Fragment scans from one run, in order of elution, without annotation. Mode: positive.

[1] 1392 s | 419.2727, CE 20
m/e & Abund \\
42.007 & 102 \\
43.908 & 102 \\
114.136 & 102 \\
178.906 & 386 \\
182.853 & 102 \\
280.294 & 102 \\
312.295 & 420 \\
324.316 & 102 \\
328.063 & 102 \\
337.791 & 102 \\
359.020 & 284 \\
359.210 & 409 \\
391.440 & 102 \\
393.308 & 102 \\
419.271 & 1000 \\

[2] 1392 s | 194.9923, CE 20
m/e & Abund \\
45.033 & 571 \\
61.019 & 129 \\
151.074 & 1000 \\

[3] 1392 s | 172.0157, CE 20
m/e & Abund \\
55.550 & 273 \\
57.734 & 273 \\
89.049 & 273 \\
95.818 & 273 \\
98.535 & 273 \\
142.074 & 1000 \\

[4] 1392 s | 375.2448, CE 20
m/e & Abund \\
57.938 & 30 \\
194.843 & 30 \\
220.838 & 131 \\
242.100 & 30 \\
259.079 & 107 \\
261.018 & 30 \\
299.103 & 30 \\
299.827 & 30 \\
329.888 & 30 \\
375.244 & 1000 \\

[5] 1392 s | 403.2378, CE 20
m/e & Abund \\
81.019 & 161 \\
113.975 & 750 \\
297.946 & 161 \\
301.052 & 161 \\
312.307 & 1000 \\
312.687 & 161 \\
335.409 & 161 \\
359.195 & 161 \\
386.103 & 161 \\
387.451 & 161 \\
394.431 & 161 \\

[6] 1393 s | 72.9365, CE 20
m/e & Abund \\
42.539 & 69 \\
52.772 & 69 \\
55.540 & 69 \\
55.934 & 1000 \\
66.752 & 69 \\
72.936 & 331 \\

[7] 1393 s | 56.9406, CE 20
m/e & Abund \\
48.541 & 1000 \\

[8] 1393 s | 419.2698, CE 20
m/e & Abund \\
125.090 & 141 \\
138.115 & 141 \\
178.997 & 141 \\
221.128 & 141 \\
255.224 & 531 \\
255.760 & 141 \\
259.770 & 141 \\
281.875 & 141 \\
282.044 & 141 \\
297.006 & 141 \\
300.758 & 141 \\
306.917 & 141 \\
329.066 & 141 \\
330.802 & 141 \\
333.033 & 141 \\
419.273 & 1000 \\

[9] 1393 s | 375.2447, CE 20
m/e & Abund \\
59.031 & 22 \\
115.940 & 22 \\
136.156 & 22 \\
158.115 & 22 \\
194.771 & 22 \\
232.828 & 49 \\
254.826 & 36 \\
268.870 & 63 \\
375.245 & 1000 \\

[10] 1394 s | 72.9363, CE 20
m/e & Abund \\
45.066 & 102 \\
45.472 & 102 \\
51.171 & 102 \\
51.592 & 102 \\
55.934 & 1000 \\
57.056 & 807 \\
58.915 & 102 \\
66.243 & 102 \\
72.937 & 580 \\

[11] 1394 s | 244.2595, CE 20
m/e & Abund \\
95.855 & 237 \\
102.946 & 1000 \\
114.092 & 237 \\
181.906 & 237 \\

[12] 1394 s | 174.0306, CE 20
m/e & Abund \\
45.464 & 237 \\
50.514 & 237 \\
55.934 & 1000 \\
59.225 & 237 \\
60.167 & 237 \\
60.284 & 237 \\
67.725 & 237 \\
103.396 & 237 \\
124.809 & 237 \\
126.104 & 237 \\
160.592 & 237 \\

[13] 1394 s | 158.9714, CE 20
m/e & Abund \\
55.933 & 468 \\
56.941 & 1000 \\
56.968 & 404 \\
70.957 & 404 \\
89.085 & 96 \\
113.931 & 96 \\
123.967 & 96 \\
150.880 & 96 \\
150.991 & 436 \\

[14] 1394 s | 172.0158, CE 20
m/e & Abund \\
46.063 & 1000 \\
60.040 & 161 \\
85.912 & 161 \\
149.920 & 161 \\

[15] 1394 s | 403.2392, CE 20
m/e & Abund \\
57.068 & 381 \\
128.830 & 80 \\
283.119 & 80 \\
308.143 & 336 \\
316.775 & 80 \\
371.209 & 80 \\
403.239 & 1000 \\

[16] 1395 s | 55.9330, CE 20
m/e & Abund \\
55.933 & 1000 \\

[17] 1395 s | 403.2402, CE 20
m/e & Abund \\
212.043 & 114 \\
219.211 & 114 \\
243.997 & 114 \\
347.232 & 114 \\
354.848 & 494 \\
383.716 & 114 \\
403.240 & 1000 \\

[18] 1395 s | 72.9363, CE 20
m/e & Abund \\
44.897 & 164 \\
46.464 & 164 \\
51.217 & 164 \\
55.936 & 1000 \\
56.288 & 200 \\
57.398 & 164 \\
69.296 & 164 \\
70.221 & 164 \\

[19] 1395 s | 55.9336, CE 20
m/e & Abund \\
55.935 & 1000 \\

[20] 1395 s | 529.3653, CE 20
m/e & Abund \\
45.035 & 1000 \\
150.988 & 161 \\
216.793 & 303 \\
218.874 & 161 \\
229.151 & 161 \\
237.132 & 161 \\
238.004 & 786 \\
247.201 & 714 \\
278.114 & 161 \\
289.844 & 357 \\
322.885 & 679 \\
374.885 & 768 \\
395.102 & 161 \\
441.313 & 625 \\
477.838 & 161 \\
529.367 & 447 \\

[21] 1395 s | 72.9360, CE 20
m/e & Abund \\
48.877 & 120 \\
54.409 & 120 \\
55.935 & 600 \\
57.052 & 733 \\
60.388 & 120 \\
66.031 & 120 \\
69.140 & 120 \\
72.936 & 1000 \\

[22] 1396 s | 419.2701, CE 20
m/e & Abund \\
93.129 & 88 \\
114.937 & 431 \\
134.023 & 88 \\
134.985 & 382 \\
224.054 & 88 \\
243.918 & 88 \\
252.261 & 88 \\
278.109 & 88 \\
294.937 & 88 \\
312.291 & 235 \\
331.809 & 88 \\
334.172 & 88 \\
337.953 & 88 \\
338.247 & 88 \\
346.776 & 88 \\
380.123 & 88 \\
403.851 & 88 \\
419.270 & 1000 \\

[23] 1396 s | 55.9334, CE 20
m/e & Abund \\
53.791 & 114 \\
54.163 & 114 \\
55.933 & 1000 \\

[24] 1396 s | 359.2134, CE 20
m/e & Abund \\
51.940 & 283 \\
57.070 & 663 \\
61.037 & 1000 \\
74.057 & 98 \\
85.087 & 98 \\
92.052 & 98 \\
109.098 & 598 \\
167.921 & 413 \\
173.967 & 98 \\
176.902 & 435 \\
181.905 & 359 \\
182.878 & 98 \\
223.854 & 359 \\
260.206 & 98 \\
281.817 & 424 \\

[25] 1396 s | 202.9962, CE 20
m/e & Abund \\
46.076 & 161 \\
55.935 & 893 \\
58.070 & 214 \\
71.959 & 1000 \\
84.960 & 679 \\
111.994 & 161 \\
142.074 & 518 \\

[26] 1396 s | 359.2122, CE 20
m/e & Abund \\
58.069 & 176 \\
71.084 & 843 \\
103.026 & 176 \\
118.918 & 1000 \\
143.938 & 176 \\
190.851 & 176 \\
243.988 & 196 \\
245.960 & 412 \\
341.295 & 431 \\

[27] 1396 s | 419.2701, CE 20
m/e & Abund \\
57.069 & 316 \\
61.039 & 376 \\
66.900 & 68 \\
152.985 & 256 \\
181.093 & 293 \\
256.950 & 68 \\
272.004 & 68 \\
299.973 & 68 \\
309.361 & 68 \\
313.825 & 68 \\
321.926 & 353 \\
354.327 & 68 \\
357.848 & 195 \\
359.255 & 165 \\
401.284 & 233 \\
419.270 & 1000 \\

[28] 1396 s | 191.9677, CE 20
m/e & Abund \\
55.932 & 548 \\
57.033 & 1000 \\
69.039 & 214 \\
106.005 & 690 \\
150.139 & 214 \\
175.906 & 476 \\

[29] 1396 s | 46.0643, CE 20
m/e & Abund \\
44.923 & 1000 \\

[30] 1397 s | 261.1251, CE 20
m/e & Abund \\
45.033 & 466 \\
49.967 & 87 \\
71.063 & 87 \\
73.989 & 87 \\
139.036 & 515 \\
154.129 & 87 \\
169.066 & 87 \\
178.993 & 388 \\
237.055 & 87 \\
261.128 & 1000 \\

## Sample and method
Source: Homo sapiens
MS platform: Bruker TIMS tof MS
Extract: FASP filtrate
Material: urine
Sample: factor: Metabolite peak Area; chromatography: Reversed phase; Bruker Intensity Solo 1.8 C18-2 (2.1 × 100 mm 1.8 μm 90 Å); sample source: Urine
Title: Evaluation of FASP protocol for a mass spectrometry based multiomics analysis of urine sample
